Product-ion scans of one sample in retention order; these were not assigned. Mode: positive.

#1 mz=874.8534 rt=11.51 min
184.0724(7)
575.5010(100)
576.5078(4)
577.5161(79)
601.5161(93)
603.5307(19)
603.6000(10)
689.6378(11)
857.7551(16)

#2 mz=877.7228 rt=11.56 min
575.4974(7)
576.5057(13)
577.5168(57)
578.5191(100)
579.5287(7)
580.5360(10)
603.5303(34)
604.5351(70)
860.7703(4)

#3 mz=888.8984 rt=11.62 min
533.5286(18)
545.5294(9)
547.5435(17)
561.5576(26)
575.5751(9)
589.5155(16)
589.5901(93)
591.5323(11)
591.6038(9)
601.5182(10)
603.5338(6)
603.6055(23)
617.6221(100)
871.8461(15)

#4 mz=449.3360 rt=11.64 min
59.0635(40)
88.1136(4)
89.1139(2)
336.1842(2)
364.2250(3)
366.1751(3)
389.0424(3)
389.2567(2)
449.3415(100)

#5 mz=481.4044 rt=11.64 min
88.1131(40)
89.1165(17)
102.1323(5)
132.1351(6)
339.2992(13)
340.2946(100)
394.2418(4)
413.2622(5)
481.3990(60)

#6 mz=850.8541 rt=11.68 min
551.5010(41)
563.5722(5)
576.5005(9)
577.5165(100)
577.5867(5)
579.5273(4)

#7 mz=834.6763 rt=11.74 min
184.0723(5)
535.4709(1)
537.4890(3)
537.5153(1)
549.4801(2)
561.4865(4)
563.5029(3)
575.4999(4)
577.5182(2)
649.5035(3)
719.6816(2)
747.4873(6)
775.5838(1)
834.6708(100)

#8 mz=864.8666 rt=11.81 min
507.5142(3)
521.5291(13)
535.5432(20)
549.5587(19)
563.5007(5)
563.5776(21)
565.5150(21)
577.5156(23)
577.5894(34)
591.5334(25)
591.6036(66)
605.6211(14)
782.5645(6)
864.8660(100)

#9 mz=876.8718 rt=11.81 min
533.5274(4)
575.5007(15)
576.5053(7)
577.5165(100)
578.5183(6)
579.5279(13)
602.5203(6)
603.5319(74)
605.6212(13)
859.7693(6)

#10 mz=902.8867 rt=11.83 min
601.5161(22)
602.5194(8)
603.5308(100)
604.5369(5)
605.5445(21)
885.7847(9)

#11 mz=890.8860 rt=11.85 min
547.5427(13)
561.5582(16)
563.5728(4)
575.5749(9)
577.5909(4)
589.5884(7)
591.5309(12)
591.6053(28)
603.5322(7)
603.6040(10)
605.6221(8)
617.6199(16)
619.6360(21)
890.8834(100)

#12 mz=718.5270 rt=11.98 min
184.0731(10)
577.5129(60)
603.5321(100)
701.5030(8)

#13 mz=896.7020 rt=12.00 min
184.0734(9)
207.9972(6)
597.4839(23)
599.4999(100)
601.5175(20)
711.6189(4)
713.6240(9)
811.5991(10)
837.6175(12)
879.7444(39)

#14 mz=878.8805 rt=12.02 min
535.5413(13)
549.5584(12)
563.5726(10)
576.5052(7)
577.5157(79)
577.5853(5)
578.5197(51)
579.5272(100)
591.6043(20)
603.5302(8)
604.5346(32)
605.5436(96)
605.6197(16)
619.6338(6)

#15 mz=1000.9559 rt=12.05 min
617.5922(6)
645.6185(9)
659.5897(13)
673.6454(98)
675.6756(4)
701.6750(8)
703.6891(6)
879.7418(5)
983.9182(9)
983.9534(4)
1000.9535(100)

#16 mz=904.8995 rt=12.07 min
561.5579(18)
575.5740(10)
589.5900(7)
591.6023(5)
603.5317(59)
604.5344(27)
605.5464(100)
605.6190(18)
607.5590(7)
617.6221(7)
619.6346(6)
631.5610(6)
633.6512(11)
887.7972(6)

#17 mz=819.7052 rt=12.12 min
184.0738(33)
429.2406(9)
521.4533(7)
522.4550(7)
548.4726(12)
574.4849(9)
602.5222(8)
633.5812(7)
634.5832(43)
636.6226(7)
704.6624(23)
732.5668(22)
760.6027(18)
761.5890(100)

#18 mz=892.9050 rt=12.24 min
521.5269(7)
535.5437(12)
549.5583(31)
563.5731(23)
577.5899(10)
591.5330(4)
591.6066(9)
593.5442(5)
605.6206(26)
619.6352(30)
633.6524(5)
709.6088(6)
833.6002(8)
892.9017(100)

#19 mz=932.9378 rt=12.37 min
561.5561(9)
575.5754(11)
589.5895(20)
603.6068(8)
605.5432(5)
617.6225(5)
631.5604(4)
633.5773(9)
633.6507(13)
645.6523(5)
845.6760(6)
874.7137(5)
915.9041(4)
932.9291(100)

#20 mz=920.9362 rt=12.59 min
88.1128(5)
535.5433(7)
549.5574(18)
563.5738(22)
575.5023(2)
577.5881(28)
591.6055(14)
605.6200(6)
619.6386(7)
633.6508(12)
647.6678(12)
835.6624(8)
838.6693(3)
920.9277(100)

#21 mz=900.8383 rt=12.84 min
184.0730(5)
599.5013(6)
601.5166(100)
603.5316(56)
883.7679(17)

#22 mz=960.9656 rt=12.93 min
561.5577(6)
575.5742(8)
589.5892(18)
603.6044(7)
605.6190(2)
617.6196(17)
619.6359(3)
631.6371(4)
645.6523(3)
661.6832(5)
873.7084(12)
878.7249(3)
943.9337(4)
960.9609(100)

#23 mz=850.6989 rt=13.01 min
551.5002(38)
576.5051(8)
577.5153(100)

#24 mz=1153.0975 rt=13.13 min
601.5162(78)
853.7979(100)
855.8136(85)
1136.0525(29)

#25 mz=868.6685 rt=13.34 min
184.0725(5)
207.9977(2)
571.4734(1)
573.4888(1)
597.4876(1)
661.6064(1)
683.5900(5)
685.5974(2)
724.4924(2)
781.5751(1)
783.5681(16)
809.5919(4)
810.6004(5)
868.6743(100)

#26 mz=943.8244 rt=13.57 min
59.0629(100)
88.1132(84)
413.2541(22)
842.6506(37)
858.5305(32)
883.5820(70)
883.7601(23)

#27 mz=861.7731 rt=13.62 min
184.0728(22)
561.4760(10)
562.4819(14)
563.5018(15)
564.5096(35)
575.5030(14)
576.5075(26)
588.5017(15)
590.5161(11)
601.5089(11)
602.5189(22)
605.2850(11)
676.6262(85)
760.5819(100)

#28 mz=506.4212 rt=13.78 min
88.1135(33)
102.1291(6)
116.1445(100)
506.4218(57)

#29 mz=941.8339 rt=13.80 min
59.0628(5)
600.4962(1)
783.5556(1)
856.7255(3)
856.7500(6)
859.5598(1)
881.6030(2)
881.6759(1)
881.7485(3)
881.7752(1)
883.7506(2)
883.7812(1)
924.7890(1)
941.8239(100)

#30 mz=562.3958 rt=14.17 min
88.1131(18)
502.1137(2)
502.3319(2)
562.3986(100)

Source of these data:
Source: Mus musculus
Health: diabetic
Enos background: +/+
Genotype: db/db
Material: sciatic nerve
Data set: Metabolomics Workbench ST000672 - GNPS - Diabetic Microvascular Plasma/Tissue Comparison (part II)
